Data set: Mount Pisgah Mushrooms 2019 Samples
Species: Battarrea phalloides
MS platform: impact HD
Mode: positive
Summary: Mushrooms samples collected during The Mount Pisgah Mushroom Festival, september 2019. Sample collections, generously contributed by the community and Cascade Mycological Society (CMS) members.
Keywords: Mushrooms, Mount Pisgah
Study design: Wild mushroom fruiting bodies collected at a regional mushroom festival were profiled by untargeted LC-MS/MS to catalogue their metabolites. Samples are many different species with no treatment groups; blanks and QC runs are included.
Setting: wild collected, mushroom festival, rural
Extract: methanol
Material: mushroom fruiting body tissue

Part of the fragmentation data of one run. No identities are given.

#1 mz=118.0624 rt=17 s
mass = np.array([58.0365,59.0399,68.0224,70.0361,71.0381,102.0295,118.0625])
i = np.array([0.12,0.02,0.03,0.61,0.09,0.01,1.00])

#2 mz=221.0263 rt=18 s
mass = np.array([86.0326,87.9946,95.0227,96.0181,102.0282,104.0814,105.0846,118.0616,126.0306,134.0042,138.0327,144.0444,176.0523,219.0635])
i = np.array([0.03,0.04,0.03,0.04,0.03,1.00,0.04,0.33,0.03,0.02,0.11,0.03,0.02,0.04])

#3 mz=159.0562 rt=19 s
mass = np.array([70.0361,72.0158,82.0029,83.0328,84.0172,85.0175,95.0341,96.0193,97.0500,113.0464,114.0436,159.0563])
i = np.array([0.04,0.16,0.03,1.00,0.43,0.02,0.14,0.08,0.06,0.49,0.03,0.31])

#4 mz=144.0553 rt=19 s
mass = np.array([68.0194,69.0161,84.0172,84.0536,85.0575,97.0499,98.0455,98.0693,99.0504,129.0550,144.0550])
i = np.array([0.06,0.07,0.08,0.47,0.03,0.18,1.00,0.07,0.07,0.07,0.17])

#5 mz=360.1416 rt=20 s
mass = np.array([69.0045,71.0206,72.9997,81.0054,85.0012,86.0044,87.0169,91.0124,97.0023,99.0177,100.9968,109.0039,112.0249,115.0141,116.0453,118.0611,127.0160,128.0180,130.0272,136.0501,145.0279,146.0311,159.0559,163.0399,180.0700,202.0435,205.0506,241.1417])
i = np.array([0.06,0.02,0.04,0.03,1.00,0.03,0.02,0.07,0.30,0.07,0.02,0.22,0.02,0.08,0.02,0.02,0.68,0.03,0.02,0.02,0.74,0.04,0.04,0.23,0.02,0.03,0.03,0.03])

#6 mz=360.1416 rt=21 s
mass = np.array([60.9993,69.0056,81.0056,85.0013,86.0050,87.0167,91.0124,97.0022,98.0047,99.0181,103.0137,109.0039,115.0149,116.0449,118.0648,127.0159,128.0175,136.0538,145.0278,146.0296,163.0404,182.0611,202.0440,241.1401])
i = np.array([0.02,0.05,0.06,1.00,0.05,0.04,0.05,0.26,0.03,0.12,0.03,0.21,0.11,0.05,0.03,0.68,0.04,0.02,0.77,0.04,0.21,0.02,0.02,0.03])

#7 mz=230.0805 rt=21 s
mass = np.array([69.0286,70.0359,85.0020,94.0275,99.9960,100.0510,112.0257,114.0304,116.0461,127.0096,128.0100,129.0062,142.0648,143.0057,143.0674,186.0872])
i = np.array([0.03,0.03,0.07,0.04,0.11,0.02,0.08,0.02,0.02,1.00,0.08,0.03,0.11,0.05,0.02,0.07])

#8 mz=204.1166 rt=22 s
mass = np.array([71.0200,71.0310,84.0168,85.0013,88.0608,99.0181,109.0031,116.0451,127.0140,134.0608,138.0683,158.1081,159.1111,204.1165])
i = np.array([0.09,0.09,0.03,0.12,0.04,0.05,0.04,0.02,0.05,0.04,0.02,1.00,0.06,0.37])

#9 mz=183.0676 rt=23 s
mass = np.array([65.0072,77.0099,85.0008,91.0269,92.0302,93.0408,95.0227,96.0206,103.0318,105.0204,107.0234,108.0562,109.0412,111.0192,118.0410,119.0254,120.0288,121.0498,123.0201,135.0362,136.0537,137.0562,147.0267,148.0158,149.0500,150.0551,165.0448,166.0336])
i = np.array([0.03,0.08,0.07,1.00,0.11,0.03,0.40,0.04,0.04,0.04,0.12,0.03,0.03,0.03,0.04,0.48,0.07,0.04,0.41,0.03,0.67,0.07,0.08,0.06,0.23,0.04,0.19,0.03])

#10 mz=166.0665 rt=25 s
mass = np.array([77.0109,79.0266,91.0282,93.0437,95.0234,102.0214,103.0289,104.0321,105.0203,119.0466,120.0571,121.0603,148.0173])
i = np.array([0.10,0.05,0.09,0.09,0.05,0.02,0.93,0.06,0.07,0.03,1.00,0.11,0.02])

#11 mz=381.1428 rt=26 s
mass = np.array([96.0186,112.0152,112.9993,114.0310,116.0464,120.0567,126.0013,136.0410,137.0022,142.0284,144.0442,160.0410,162.0560,178.0506,185.0811,186.0570,200.0729,202.0545,205.0544,222.0783,227.0862,228.0699,252.0587,261.0190,262.0223,279.0300,320.0961,321.0986])
i = np.array([0.06,0.05,0.05,0.08,0.20,0.12,0.04,0.03,0.06,0.12,0.12,0.13,0.07,0.04,0.21,0.04,0.05,0.09,0.04,0.04,0.04,0.09,0.14,1.00,0.16,0.05,0.72,0.14])

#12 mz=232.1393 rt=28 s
mass = np.array([69.0042,71.0539,79.0238,84.0126,85.0013,86.0047,88.0854,97.0017,99.9949,104.0254,107.0232,109.0016,112.0159,112.0528,116.0481,124.0517,127.0089,142.0623,144.0808,149.0748,153.0329,170.0955,171.0449,173.0626,186.0900,197.0634,230.1440,232.1387])
i = np.array([0.03,0.04,0.03,0.03,1.00,0.03,0.07,0.06,0.03,0.03,0.05,0.03,0.05,0.05,0.03,0.03,0.21,0.03,0.11,0.04,0.03,0.03,0.04,0.04,0.03,0.02,0.04,0.07])

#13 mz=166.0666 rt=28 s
mass = np.array([77.0103,79.0259,91.0278,93.0431,95.0237,103.0288,104.0314,105.0196,110.0345,119.0491,120.0573,121.0604,138.0326])
i = np.array([0.08,0.05,0.10,0.07,0.03,0.84,0.07,0.07,0.03,0.03,1.00,0.12,0.05])

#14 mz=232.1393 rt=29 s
mass = np.array([71.0558,84.0159,85.0012,86.0064,88.0870,93.0428,95.0250,95.0604,97.0381,98.0323,106.0402,111.0167,121.0393,124.9994,127.0102,128.0077,142.1004,144.0790,153.0340,154.0638,168.0299,170.0984,171.0460,173.0634,230.1367,232.1376])
i = np.array([0.04,0.03,1.00,0.02,0.03,0.03,0.03,0.03,0.04,0.02,0.02,0.02,0.02,0.02,0.13,0.02,0.02,0.11,0.06,0.02,0.02,0.02,0.04,0.07,0.02,0.03])

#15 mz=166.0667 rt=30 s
mass = np.array([77.0099,79.0271,91.0279,93.0431,95.0230,103.0290,104.0326,105.0197,107.0239,119.0487,120.0571,121.0605,138.0327])
i = np.array([0.07,0.05,0.11,0.08,0.03,0.80,0.09,0.07,0.02,0.03,1.00,0.10,0.03])

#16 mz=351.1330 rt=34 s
mass = np.array([70.0365,113.0452,120.0568,121.0619,133.0446,140.0479,144.0460,151.0573,166.0660,179.0263,180.0300,209.1247,217.0064,238.0533,239.0278,248.0403,248.0870,267.1262,291.0977])
i = np.array([0.04,0.05,0.15,0.03,0.03,0.02,0.02,0.03,0.10,1.00,0.08,0.02,0.03,0.03,0.03,0.03,0.13,0.03,0.16])

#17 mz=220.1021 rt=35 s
mass = np.array([69.0044,69.9983,79.0278,91.0315,93.0426,98.9493,105.0460,107.0622,108.0405,131.0626,135.0166,137.0368,137.0760,142.0654,149.0732,158.0358,171.0310,185.0635,186.0724,189.0473,217.0481])
i = np.array([0.68,0.48,0.48,0.32,0.41,0.48,1.00,0.39,0.77,0.33,0.33,0.52,0.34,0.66,0.32,0.57,0.45,0.77,0.79,0.32,0.47])

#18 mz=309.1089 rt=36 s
mass = np.array([71.0209,105.0437,179.0263,180.0297,180.0694,249.0723,250.0795])
i = np.array([0.03,0.04,1.00,0.12,0.03,0.42,0.06])

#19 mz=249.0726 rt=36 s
mass = np.array([84.0166,93.0414,105.0448,133.0165,136.0388,137.0340,167.0127,177.0335,179.0262,180.0299,185.0326,197.0641,214.1307,232.1389,233.0791,249.0717])
i = np.array([0.02,0.03,0.08,0.03,0.10,0.02,0.02,0.02,1.00,0.16,0.03,0.03,0.06,0.13,0.02,0.04])

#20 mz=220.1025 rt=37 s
mass = np.array([83.0206,91.0270,95.0600,97.0006,105.0201,107.0239,107.0607,108.0196,108.0416,121.0433,123.0563,124.0537,125.0396,136.0181,142.0649,143.0483,146.0408,149.0470,156.0226,173.0518,184.0764,185.0620,186.0712,190.0485,207.1062,218.0473])
i = np.array([0.32,0.62,0.42,0.45,0.38,0.40,0.59,0.43,0.53,0.42,0.41,1.00,0.36,0.31,0.55,0.31,0.40,0.31,0.39,0.46,0.38,0.75,0.78,0.31,0.36,0.34])

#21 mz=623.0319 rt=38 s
mass = np.array([269.9265,289.9319,290.9128,331.9431,351.9505,393.9648,395.9594,413.9712,415.9674,455.9832,457.9783,475.9893,477.9845,540.0035,541.0065,558.0162,623.0320])
i = np.array([0.04,0.05,0.06,0.09,0.06,0.16,0.04,0.09,0.12,0.15,0.05,0.17,0.32,0.82,0.09,0.26,1.00])

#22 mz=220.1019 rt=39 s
mass = np.array([86.0719,90.0272,91.0283,95.0635,97.9990,98.0357,105.0469,107.0363,107.0629,108.0460,121.0389,124.0530,145.0482,146.0473,162.1102,165.0256,165.0721,173.0518,185.0632,186.0718,187.0742,202.0893,217.0426,220.1041])
i = np.array([0.15,0.42,0.15,0.18,0.27,0.14,0.29,0.27,0.18,0.41,0.21,1.00,0.22,0.18,0.16,0.16,0.20,0.39,0.44,0.52,0.21,0.23,0.16,0.15])

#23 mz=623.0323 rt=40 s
mass = np.array([289.9330,291.9264,331.9435,351.9550,353.9474,393.9629,413.9702,415.9654,455.9831,457.9793,475.9893,477.9866,540.0035,541.0042,558.0128,623.0311])
i = np.array([0.05,0.04,0.11,0.07,0.04,0.17,0.10,0.10,0.19,0.06,0.20,0.32,0.84,0.10,0.28,1.00])

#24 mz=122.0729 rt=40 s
mass = np.array([77.0098,79.0269,80.0297,95.0242,103.0280,104.0323,105.0202,105.0435,106.0221,106.0456])
i = np.array([0.62,0.34,0.09,0.33,0.49,0.07,0.41,1.00,0.05,0.06])

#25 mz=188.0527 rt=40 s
mass = np.array([91.0275,98.9543,109.0007,115.0295,116.0361,117.0340,117.0471,118.0408,119.0442,128.0392,129.0347,141.0350,142.0432,143.0510,144.0590,146.0386,170.0381])
i = np.array([0.25,0.04,0.04,0.41,0.09,0.10,0.10,1.00,0.07,0.05,0.05,0.05,0.25,0.83,0.26,0.57,0.07])

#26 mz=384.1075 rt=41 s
mass = np.array([105.0460,136.0391,140.0465,162.0569,163.0602,188.0393,192.0323,205.0512,206.0491,234.0468,252.0586,253.0599])
i = np.array([0.02,0.15,0.04,0.19,0.04,0.12,0.14,0.02,0.13,0.22,1.00,0.10])

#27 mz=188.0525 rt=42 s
mass = np.array([81.0425,91.0279,93.0436,113.0105,115.0299,116.0365,117.0323,118.0413,119.0456,141.0325,142.0433,143.0515,144.0585,146.0392,147.0401,160.0557,170.0400,188.0531])
i = np.array([0.04,0.18,0.02,0.02,0.36,0.08,0.16,1.00,0.10,0.03,0.28,0.60,0.20,0.30,0.04,0.02,0.08,0.04])

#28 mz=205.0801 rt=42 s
mass = np.array([91.0273,115.0303,117.0335,118.0412,119.0445,130.0427,132.0580,142.0438,143.0515,144.0591,145.0623,146.0385,147.0416,155.0407,159.0716,160.0544,170.0400,188.0527])
i = np.array([0.07,0.18,0.11,1.00,0.08,0.12,0.31,0.22,0.41,0.39,0.02,0.88,0.08,0.06,0.12,0.04,0.19,0.13])

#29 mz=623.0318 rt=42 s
mass = np.array([125.9677,289.9310,331.9412,351.9511,393.9617,413.9734,415.9663,455.9827,457.9786,475.9885,477.9857,478.9801,540.0042,541.0048,558.0158,623.0316])
i = np.array([0.04,0.04,0.07,0.06,0.14,0.07,0.09,0.13,0.04,0.14,0.28,0.04,0.75,0.08,0.23,1.00])

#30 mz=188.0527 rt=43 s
mass = np.array([81.0407,89.0105,91.0276,115.0295,116.0377,117.0355,118.0414,119.0455,128.0276,140.0284,142.0431,143.0511,144.0197,144.0594,146.0386,147.0420,155.0387,170.0405])
i = np.array([0.03,0.03,0.25,0.26,0.07,0.11,1.00,0.10,0.03,0.02,0.20,0.81,0.03,0.16,0.33,0.08,0.08,0.10])

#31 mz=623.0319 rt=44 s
mass = np.array([289.9294,331.9432,351.9513,393.9629,413.9715,415.9644,455.9825,457.9767,475.9889,477.9843,540.0033,541.0040,558.0158,623.0314])
i = np.array([0.05,0.08,0.05,0.16,0.08,0.10,0.13,0.04,0.14,0.31,0.81,0.10,0.25,1.00])

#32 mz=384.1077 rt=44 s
mass = np.array([136.0395,162.0582,163.0596,188.0398,192.0337,193.0370,206.0510,216.0367,234.0479,252.0587,253.0621])
i = np.array([0.11,0.17,0.03,0.11,0.14,0.02,0.12,0.04,0.17,1.00,0.12])

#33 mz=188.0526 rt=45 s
mass = np.array([77.0123,79.0265,90.0207,91.0275,103.0282,109.0426,115.0299,116.0338,117.0342,118.0414,119.0468,126.0294,128.0271,141.0335,142.0430,143.0508,144.0586,146.0378,155.0384,170.0404])
i = np.array([0.02,0.04,0.02,0.14,0.02,0.03,0.39,0.07,0.28,1.00,0.06,0.02,0.05,0.03,0.32,0.44,0.22,0.24,0.04,0.08])

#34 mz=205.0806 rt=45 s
mass = np.array([91.0276,105.0456,115.0300,117.0374,118.0410,119.0438,130.0424,132.0581,142.0442,143.0513,144.0594,145.0635,146.0384,147.0402,155.0414,159.0717,160.0562,170.0405,188.0525])
i = np.array([0.08,0.03,0.15,0.10,1.00,0.06,0.16,0.23,0.22,0.43,0.44,0.04,0.97,0.08,0.04,0.12,0.03,0.17,0.11])

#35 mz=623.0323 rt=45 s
mass = np.array([289.9335,331.9429,351.9507,353.9456,393.9641,413.9683,415.9653,455.9824,457.9768,475.9888,477.9861,478.9854,540.0040,541.0067,558.0164,623.0312])
i = np.array([0.04,0.06,0.07,0.04,0.16,0.09,0.09,0.15,0.05,0.14,0.31,0.04,0.81,0.10,0.26,1.00])

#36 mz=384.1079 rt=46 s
mass = np.array([136.0385,140.0464,146.0391,148.0386,162.0571,188.0387,189.0416,192.0354,206.0511,234.0453,252.0594,253.0624,384.1076])
i = np.array([0.10,0.03,0.02,0.03,0.24,0.19,0.02,0.07,0.16,0.19,1.00,0.08,0.02])

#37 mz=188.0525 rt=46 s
mass = np.array([77.0086,81.0413,82.0009,89.0158,90.0173,91.0273,92.0315,104.0378,105.0211,111.0210,115.0304,116.0289,117.0423,118.0415,119.0455,132.0589,141.0364,142.0429,143.0515,144.0163,144.0581,145.0459,145.0603,146.0388,147.0405,155.0371,160.0531,170.0429])
i = np.array([0.02,0.03,0.02,0.03,0.03,0.17,0.03,0.02,0.02,0.04,0.39,0.06,0.18,1.00,0.12,0.02,0.05,0.26,0.55,0.02,0.27,0.02,0.03,0.31,0.02,0.05,0.04,0.11])

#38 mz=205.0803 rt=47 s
mass = np.array([91.0276,115.0296,116.0310,117.0337,118.0413,119.0433,130.0419,131.0474,132.0582,142.0432,143.0516,144.0234,144.0597,145.0628,146.0383,147.0429,155.0397,159.0708,170.0406,188.0526,189.0561])
i = np.array([0.13,0.18,0.04,0.13,0.96,0.07,0.17,0.05,0.29,0.22,0.33,0.02,0.36,0.03,1.00,0.07,0.04,0.12,0.21,0.12,0.03])

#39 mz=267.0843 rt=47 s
mass = np.array([105.0447,106.0487,179.0264,180.0297,249.0735,267.0863])
i = np.array([0.11,0.03,1.00,0.10,0.08,0.06])

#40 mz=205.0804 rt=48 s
mass = np.array([91.0268,115.0294,116.0321,117.0338,118.0413,119.0451,128.0287,130.0418,131.0501,132.0576,133.0596,142.0432,143.0515,144.0586,145.0608,146.0389,147.0414,155.0400,159.0713,160.0553,170.0413,188.0518])
i = np.array([0.06,0.15,0.03,0.12,1.00,0.07,0.02,0.16,0.02,0.28,0.02,0.24,0.35,0.37,0.04,0.81,0.05,0.05,0.12,0.04,0.17,0.09])

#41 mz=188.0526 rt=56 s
mass = np.array([89.0125,91.0273,115.0295,116.0257,117.0334,118.0410,119.0458,127.0308,129.0222,140.0304,141.0343,142.0436,143.0511,144.0222,144.0581,145.0605,146.0393,155.0405,162.0348,170.0394,188.0513])
i = np.array([0.06,0.24,0.34,0.19,0.16,1.00,0.05,0.04,0.03,0.02,0.02,0.19,0.74,0.43,0.27,0.03,0.31,0.08,0.66,0.10,0.04])

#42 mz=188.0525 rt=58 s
mass = np.array([89.0119,91.0285,92.0303,115.0297,116.0260,117.0348,118.0415,119.0442,128.0257,141.0332,142.0431,143.0517,144.0237,144.0587,145.0615,146.0392,147.0414,155.0417,160.0573,162.0352,163.0386,170.0405])
i = np.array([0.08,0.25,0.03,0.48,0.29,0.22,1.00,0.07,0.03,0.02,0.27,0.76,0.35,0.31,0.02,0.41,0.04,0.03,0.02,0.75,0.03,0.10])

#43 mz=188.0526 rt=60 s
mass = np.array([81.0430,89.0116,91.0278,92.0317,103.0268,115.0300,116.0264,117.0338,118.0412,119.0460,127.0297,128.0373,132.0578,134.0387,142.0432,143.0513,144.0234,144.0583,145.0622,146.0381,155.0385,162.0348,170.0412])
i = np.array([0.02,0.08,0.22,0.02,0.02,0.35,0.22,0.22,1.00,0.06,0.02,0.02,0.03,0.03,0.20,0.65,0.31,0.21,0.03,0.29,0.05,0.59,0.13])

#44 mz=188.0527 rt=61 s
mass = np.array([89.0115,91.0275,115.0301,116.0259,117.0336,118.0411,119.0440,127.0325,128.0260,132.0570,142.0437,143.0512,144.0236,144.0582,145.0450,146.0389,147.0432,155.0398,162.0350,163.0390,170.0419,171.0433,188.0503])
i = np.array([0.10,0.25,0.41,0.27,0.16,1.00,0.06,0.03,0.03,0.03,0.29,0.71,0.33,0.30,0.03,0.35,0.03,0.04,0.59,0.03,0.07,0.03,0.03])

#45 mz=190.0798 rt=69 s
mass = np.array([89.0114,91.0288,103.0291,104.0322,116.0256,120.0571,121.0603,144.0233,145.0275,162.0348,163.0403,190.0789])
i = np.array([0.10,0.06,0.28,0.04,0.31,0.96,0.09,0.60,0.06,1.00,0.08,0.03])

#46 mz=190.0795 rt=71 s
mass = np.array([77.0092,89.0106,91.0281,93.0329,99.0147,103.0287,105.0219,116.0255,120.0570,121.0604,144.0231,145.0287,162.0347,163.0401,190.0800])
i = np.array([0.02,0.11,0.05,0.02,0.02,0.18,0.02,0.31,1.00,0.08,0.39,0.03,0.94,0.05,0.04])

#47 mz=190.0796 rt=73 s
mass = np.array([89.0116,91.0275,93.0433,103.0286,116.0257,117.0266,120.0568,121.0608,144.0222,145.0273,162.0349,163.0390,190.0790])
i = np.array([0.08,0.03,0.03,0.23,0.25,0.02,0.97,0.06,0.52,0.04,1.00,0.03,0.03])

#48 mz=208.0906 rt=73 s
mass = np.array([91.0282,93.0437,103.0275,107.0247,107.0600,120.0574,145.0528,160.0154,162.0823])
i = np.array([0.21,0.07,0.14,0.12,0.06,1.00,0.09,0.07,0.09])

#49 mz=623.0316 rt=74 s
mass = np.array([289.9321,290.9163,311.9350,331.9450,351.9495,353.9471,373.9567,393.9619,413.9725,415.9680,455.9808,457.9780,475.9892,477.9867,478.9905,540.0045,541.0071,558.0164,623.0314])
i = np.array([0.06,0.04,0.04,0.11,0.06,0.05,0.04,0.18,0.12,0.12,0.19,0.05,0.18,0.35,0.04,0.89,0.10,0.28,1.00])

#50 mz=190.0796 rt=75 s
mass = np.array([77.0109,89.0119,91.0266,93.0448,103.0285,116.0250,117.0287,120.0571,121.0615,144.0225,145.0261,162.0350,163.0378])
i = np.array([0.02,0.08,0.05,0.03,0.19,0.29,0.03,0.73,0.07,0.48,0.05,1.00,0.08])

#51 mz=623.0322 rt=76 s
mass = np.array([287.9358,289.9308,290.9156,331.9451,351.9532,352.9345,393.9640,413.9709,415.9685,455.9840,457.9779,475.9903,477.9846,540.0046,541.0065,558.0165,623.0318])
i = np.array([0.04,0.04,0.04,0.09,0.07,0.05,0.16,0.12,0.15,0.15,0.06,0.20,0.39,0.84,0.10,0.28,1.00])
